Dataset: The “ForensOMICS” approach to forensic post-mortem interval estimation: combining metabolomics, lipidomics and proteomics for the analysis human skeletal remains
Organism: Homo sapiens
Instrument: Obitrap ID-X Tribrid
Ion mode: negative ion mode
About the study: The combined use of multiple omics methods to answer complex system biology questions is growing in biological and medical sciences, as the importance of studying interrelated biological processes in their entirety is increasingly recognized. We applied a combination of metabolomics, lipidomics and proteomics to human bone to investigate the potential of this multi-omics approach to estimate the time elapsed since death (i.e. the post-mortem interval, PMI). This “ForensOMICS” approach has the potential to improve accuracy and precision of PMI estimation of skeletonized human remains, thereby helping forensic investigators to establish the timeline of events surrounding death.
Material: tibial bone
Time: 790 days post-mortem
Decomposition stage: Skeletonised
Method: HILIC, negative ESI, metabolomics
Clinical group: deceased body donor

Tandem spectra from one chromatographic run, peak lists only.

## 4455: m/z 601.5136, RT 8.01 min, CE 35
112.119:725 137.895:808 237.931:999 265.994:877 356.055:832

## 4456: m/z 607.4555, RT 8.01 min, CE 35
88.082:583 88.938:668 100.933:861 110.951:724 115.920:651 125.169:578 128.920:707 158.975:999 186.822:732 364.386:628 366.230:626

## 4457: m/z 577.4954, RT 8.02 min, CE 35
116.933:345 122.036:287 152.152:332 174.956:999 175.793:307 232.931:295 304.912:834 356.326:281 398.468:300 453.738:333 508.100:337 551.538:340

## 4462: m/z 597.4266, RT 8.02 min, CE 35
299.800:183 326.990:161 398.717:188 407.826:183 462.210:206 509.765:174 551.522:999

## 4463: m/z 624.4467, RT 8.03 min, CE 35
78.893:422 84.009:519 86.118:449 142.826:425 203.138:423 500.046:525 532.444:999 561.597:510

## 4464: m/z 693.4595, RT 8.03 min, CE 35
154.936:48 242.232:45 251.997:44 381.194:124 383.210:260 411.204:165 542.221:42 629.521:201 647.331:83 647.531:306 693.459:999

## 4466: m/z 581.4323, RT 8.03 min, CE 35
206.761:686 213.193:822 311.790:808 333.884:734 357.850:999 399.236:859

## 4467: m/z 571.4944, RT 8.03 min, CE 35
156.968:474 174.955:755 214.950:512 283.092:501 290.037:477 445.967:540 481.293:514 525.329:999

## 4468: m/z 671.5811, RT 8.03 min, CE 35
134.089:652 145.951:808 153.832:999 247.937:729 625.639:737 646.469:728 649.462:762

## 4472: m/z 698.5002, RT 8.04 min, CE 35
100.934:825 115.921:652 158.976:999

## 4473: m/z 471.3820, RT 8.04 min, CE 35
107.143:92 137.892:59 139.006:232 146.128:73 171.196:62 197.902:59 201.091:91 237.966:57 388.304:58 396.857:66 471.382:999

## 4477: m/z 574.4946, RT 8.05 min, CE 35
84.087:826 84.959:879 109.028:980 135.072:984 202.062:999 205.958:867
